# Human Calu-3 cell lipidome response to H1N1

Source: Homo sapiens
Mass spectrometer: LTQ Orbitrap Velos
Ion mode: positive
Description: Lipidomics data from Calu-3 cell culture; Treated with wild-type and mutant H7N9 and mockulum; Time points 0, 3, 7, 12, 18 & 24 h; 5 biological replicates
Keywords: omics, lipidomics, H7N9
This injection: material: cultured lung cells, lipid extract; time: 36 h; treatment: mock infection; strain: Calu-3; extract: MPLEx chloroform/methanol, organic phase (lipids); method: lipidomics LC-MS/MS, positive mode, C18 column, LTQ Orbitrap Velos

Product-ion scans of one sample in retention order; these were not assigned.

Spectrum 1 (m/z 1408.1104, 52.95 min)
690.686		4
691.968		6
692.625		100
706.651		11
716.543		72
717.575		5
718.657		3
730.588		13
875.624		6
899.696		9
1349.110		4

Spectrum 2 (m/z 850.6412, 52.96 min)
184.065		7
207.951		9
223.922		7
262.079		7
346.131		6
356.103		7
415.275		5
417.312		4
450.671		6
461.294		5
490.544		8
566.260		12
568.271		14
570.572		9
593.490		15
612.386		14
614.561		7
643.639		13
644.528		4
665.568		56
666.543		16
667.395		24
709.407		22
752.632		57
754.526		23
756.942		6
763.670		20
768.566		74
791.072		28
791.761		100
792.709		9
804.117		4
807.451		6
812.440		5
820.308		8
832.737		4

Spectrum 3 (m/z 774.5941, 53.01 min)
184.030		100
185.068		22
186.162		11
385.378		4
390.324		26
464.411		6
715.640		4
756.658		7

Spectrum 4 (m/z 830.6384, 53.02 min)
184.073		39
186.151		12
243.254		3
327.399		19
383.345		5
384.465		13
449.368		5
476.379		10
488.239		2
516.264		5
520.258		57
521.369		18
532.324		21
533.357		6
534.305		74
535.008		5
535.611		7
544.450		6
549.355		5
602.582		6
624.786		11
647.537		27
648.535		8
756.617		7
770.504		14
771.569		100
823.390		14

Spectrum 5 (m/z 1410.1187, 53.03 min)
692.656		100
693.646		69
694.644		15
706.660		12
707.657		8
716.646		40
717.643		47
718.659		53
719.684		4
730.639		8
731.658		9
732.698		8
875.742		6
876.714		5
899.740		4
900.752		7
901.683		5
1350.217		5
1351.260		5

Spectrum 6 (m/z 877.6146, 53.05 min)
184.042		28
276.175		8
301.354		26
317.077		11
441.258		13
508.397		21
539.337		13
594.252		21
601.738		9
692.742		11
694.798		9
779.877		40
791.618		15
817.678		100
845.564		34
858.682		5
859.760		30
860.772		21
862.794		8
872.360		24

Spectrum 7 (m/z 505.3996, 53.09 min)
242.231		9
382.353		20
436.205		13
505.404		100

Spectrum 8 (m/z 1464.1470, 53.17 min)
690.717		2
692.606		100
693.499		3
706.674		12
716.696		12
717.638		13
718.642		32
719.562		2
731.696		3
732.787		6
746.662		27
747.651		17
748.774		4
758.773		3
760.702		5
761.685		4
772.644		78
773.624		5
786.713		18
875.744		4
929.749		2
955.730		10
1405.143		7

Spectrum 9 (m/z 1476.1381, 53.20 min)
690.742		2
691.606		4
692.631		100
693.668		2
706.633		10
716.636		8
717.627		13
718.604		35
719.686		2
731.613		2
732.680		6
758.652		35
759.641		13
760.729		5
772.646		8
773.591		3
783.937		4
784.641		84
785.714		5
798.718		18
875.688		5
941.791		4
967.766		14
1416.433		3
1417.224		6

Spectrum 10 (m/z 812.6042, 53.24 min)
177.129		5
184.102		100
185.060		22
186.098		5
207.958		4
367.324		13
392.356		5
490.283		6
492.443		2
503.224		5
522.363		4
627.728		4
649.618		4
714.532		14
725.590		7
753.552		30
754.622		5
768.779		3
769.569		14
770.936		5
803.212		5

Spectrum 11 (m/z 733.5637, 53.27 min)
184.094		100
496.440		7
523.308		4
714.674		8
715.646		10

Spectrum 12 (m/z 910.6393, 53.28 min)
184.086		30
248.068		18
308.007		10
311.244		19
376.112		9
446.440		18
502.405		47
504.237		13
523.445		9
556.387		27
586.604		12
628.470		6
629.500		3
673.723		3
707.159		4
720.638		19
725.702		10
790.845		18
791.643		19
802.933		9
823.688		17
836.716		13
842.247		30
850.748		100
852.376		38
853.890		18
866.496		13
867.833		9
875.711		16
892.829		55
893.663		9

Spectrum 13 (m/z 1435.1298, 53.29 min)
692.663		6
693.650		5
716.665		13
717.740		16
718.641		100
719.612		23
720.623		5
730.647		2
731.648		3
732.666		17
733.646		3
742.678		4
743.670		4
901.735		8
1377.186		4

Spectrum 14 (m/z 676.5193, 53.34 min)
95.085		4
97.101		4
109.101		4
121.101		5
122.104		2
135.117		5
149.132		2
184.073		9
220.214		2
238.222		3
266.284		6
267.287		8
268.291		3
311.258		63
312.261		100
313.264		63
364.261		8
365.264		13
366.267		9
535.511		3

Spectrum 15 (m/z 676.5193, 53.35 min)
349.234		40
587.048		33
592.311		34
647.301		62
656.362		84
658.054		100

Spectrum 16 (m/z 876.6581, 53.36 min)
184.153		10
325.686		9
377.306		33
464.318		11
465.690		17
466.360		16
483.218		15
489.468		18
569.312		17
589.803		30
592.323		19
603.212		28
612.280		9
692.580		17
693.663		19
731.641		23
753.562		15
794.750		56
817.888		100
824.818		13
834.599		22
858.731		57

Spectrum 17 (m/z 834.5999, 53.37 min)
184.025		100
448.451		4
536.272		3
649.673		3
651.588		14
675.583		4
736.488		4
747.659		20
774.657		3
775.645		25
779.467		7

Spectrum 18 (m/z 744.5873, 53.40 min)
184.026		100
185.001		12
186.020		2
601.649		4
602.593		14
603.575		31
684.641		3

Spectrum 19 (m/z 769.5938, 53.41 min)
183.974		100
185.219		16
186.097		5
293.319		8
349.110		3
351.274		2
419.135		4
477.282		3
482.348		2
485.260		4
505.397		3
585.653		2
633.651		9
669.601		10
710.545		29
738.711		3

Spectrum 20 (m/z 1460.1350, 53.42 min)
681.519		3
682.585		3
692.616		42
693.604		30
694.704		4
706.668		6
707.633		4
716.639		10
717.619		10
718.627		100
731.893		2
732.661		10
740.624		9
741.698		9
742.632		82
743.722		12
744.674		6
756.629		16
757.606		2
766.638		20
767.642		24
768.635		28
780.710		3
781.698		7
782.717		4
875.666		2
901.691		3
925.689		10
949.831		3
950.717		3
1400.259		3
1401.184		6

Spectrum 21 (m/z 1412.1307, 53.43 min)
692.660		75
693.634		82
694.641		19
706.628		13
707.664		16
708.719		3
718.642		80
719.633		100
720.636		26
732.652		13
733.667		16
734.676		5
875.660		6
876.701		7
877.646		2
901.631		7
902.738		10
903.794		3
1352.101		8
1353.106		5

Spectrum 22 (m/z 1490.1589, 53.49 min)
716.915		7
717.999		10
718.667		100
719.678		25
720.671		17
721.705		9
731.791		4
732.658		13
733.706		3
735.824		2
742.650		5
743.728		8
744.789		7
745.932		6
746.693		8
747.795		5
758.667		6
759.728		2
768.662		7
769.661		18
770.718		23
771.746		11
772.671		82
773.678		9
784.646		7
786.607		16
787.708		2
901.691		5
903.851		2
941.713		3
953.822		3
955.812		11
1430.207		5
1431.111		7

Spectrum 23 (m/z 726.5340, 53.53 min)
266.289		2
361.323		14
362.289		33
363.278		17
364.245		78
365.246		100
366.249		52
666.534		3
667.536		8
707.613		8
708.596		37

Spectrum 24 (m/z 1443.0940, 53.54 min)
365.239		5
366.332		7
577.598		11
578.915		3
601.734		21
602.632		10
627.603		12
628.684		13
659.550		5
694.466		10
706.685		5
717.614		4
718.684		100
719.770		99
720.683		14
721.785		8
722.897		5
723.750		5
732.923		20
735.575		6
736.850		14
738.114		12
741.617		10
742.761		12
743.431		5
750.770		7
768.978		25
769.617		17
790.638		4
804.960		8
858.995		4
905.949		5
1084.052		11
1097.637		12
1404.825		5
1425.464		7

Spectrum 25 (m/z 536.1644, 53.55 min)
147.066		3
149.045		63
167.055		16
221.084		13
223.064		10
225.043		6
239.095		7
281.051		74
299.062		100
326.966		7
341.018		10
344.977		32
355.070		3
359.028		16
415.037		36

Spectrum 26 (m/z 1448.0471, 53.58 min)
364.362		25
573.497		10
681.518		10
694.075		7
704.664		49
705.924		28
706.634		32
714.855		13
716.860		7
718.612		51
724.595		100
725.236		9
729.754		4
730.703		63
731.794		24
732.623		33
742.629		16
743.818		10
744.792		53
745.730		18
746.642		8
758.363		9
818.136		7
883.521		11
887.982		6
899.798		10
900.764		29
901.541		8
915.867		6
947.098		5
1088.755		40
1089.415		58
1095.889		27

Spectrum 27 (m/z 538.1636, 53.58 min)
147.065		5
149.045		100
150.044		12
151.041		27
167.055		22
169.052		5
221.084		14
222.084		4
223.065		13
224.063		3
225.048		6
225.055		6
227.040		4
239.095		7
241.092		4
281.051		59
282.051		28
283.048		66
299.061		77
300.062		37
301.059		91
327.964		3
328.962		7
341.017		5
342.019		3
343.015		12
344.976		14
345.976		12
346.974		37
357.069		4
359.028		8
360.029		5
361.026		19
415.036		9
416.036		8
417.034		55

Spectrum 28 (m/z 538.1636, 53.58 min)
281.058		8
282.052		5
283.056		11
504.252		3
505.170		36
520.244		5
521.160		100
521.813		3

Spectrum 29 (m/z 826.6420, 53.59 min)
184.153		73
185.172		10
249.049		11
284.319		8
462.317		28
486.064		14
490.374		32
527.372		21
543.276		34
588.135		13
592.711		20
629.239		17
640.581		15
641.635		40
643.656		21
644.521		16
676.402		4
697.497		4
714.923		13
723.488		25
728.659		32
739.555		12
764.910		12
766.740		46
767.682		100
768.662		10
806.332		14
808.806		37
810.054		9

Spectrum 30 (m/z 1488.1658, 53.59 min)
718.672		76
719.654		78
720.663		16
732.691		11
733.681		13
734.711		2
742.676		5
743.795		6
744.720		12
745.786		7
746.650		2
768.633		80
769.633		100
770.649		19
782.709		12
783.671		15
784.723		3
901.705		5
902.734		7
951.719		7
952.823		9
1428.162		11
1429.187		4

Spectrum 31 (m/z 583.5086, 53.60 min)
135.028		8
159.021		4
199.148		5
203.108		7
205.129		6
213.123		7
227.214		4
243.214		4
261.263		9
267.237		22
269.333		11
271.244		10
275.242		5
277.289		5
279.297		100
281.287		7
285.229		9
289.338		3
299.177		4
305.268		12
311.365		4
331.342		4
351.324		5
367.403		5
387.356		4
425.448		6
456.530		4
491.553		11
492.705		8
501.717		4
509.518		25
510.690		5
547.569		7
554.056		7
565.482		17
566.517		4

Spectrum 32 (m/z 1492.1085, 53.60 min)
627.517		23
692.636		3
718.627		96
719.659		100
720.656		27
721.878		6
732.617		22
733.723		10
734.676		26
735.966		3
744.701		11
745.726		9
746.764		12
747.695		5
748.641		6
757.638		4
758.722		35
759.809		5
760.761		6
768.605		29
771.649		6
772.695		59
773.675		83
774.715		25
786.805		12
787.820		13
901.751		3
941.706		3
943.115		5
955.897		5
956.775		11
957.720		4
990.829		4
1108.289		4
1432.289		12
1433.293		5

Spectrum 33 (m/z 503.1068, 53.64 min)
147.066		4
149.045		100
167.055		21
221.084		19
225.042		2
239.095		8
281.051		51
299.061		65
326.966		10
341.018		10
344.976		48
359.028		18
415.036		32

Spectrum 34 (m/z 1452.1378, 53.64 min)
717.988		6
718.628		100
719.641		3
732.666		11
734.626		59
735.580		2
748.645		11
901.708		3
917.665		10
1393.142		4

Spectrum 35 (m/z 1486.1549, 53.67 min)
692.743		2
717.700		2
718.619		82
719.668		7
732.675		13
742.636		8
743.617		6
744.737		9
766.628		2
767.707		5
768.625		100
769.607		5
782.663		16
794.709		3
901.799		5
951.766		8
1427.171		5

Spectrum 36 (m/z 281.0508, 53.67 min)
265.020		12
266.999		3
281.051		100

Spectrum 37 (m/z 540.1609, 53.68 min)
149.045		88
150.044		21
151.042		66
153.038		4
167.055		18
168.055		5
169.052		17
221.084		7
223.079		10
225.057		8
227.039		10
241.090		6
281.051		25
282.051		22
283.048		80
284.049		26
285.046		29
299.061		27
300.062		26
301.059		100
302.059		34
303.057		37
328.960		6
330.962		7
343.015		6
345.013		7
345.977		4
346.974		33
347.973		19
348.972		31
361.026		9
362.026		4
363.024		8
417.034		4
418.032		7
419.033		22

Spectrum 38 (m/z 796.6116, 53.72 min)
184.043		100
185.095		27
186.023		14
540.427		3
616.778		2
737.561		4
753.589		5

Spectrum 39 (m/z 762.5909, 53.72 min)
183.996		100
184.970		28
185.995		10
719.489		6

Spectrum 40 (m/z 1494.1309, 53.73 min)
734.620		98
735.628		4
748.622		14
758.688		3
759.595		4
760.636		100
761.601		3
774.598		16
917.702		6
943.778		6
1435.244		5
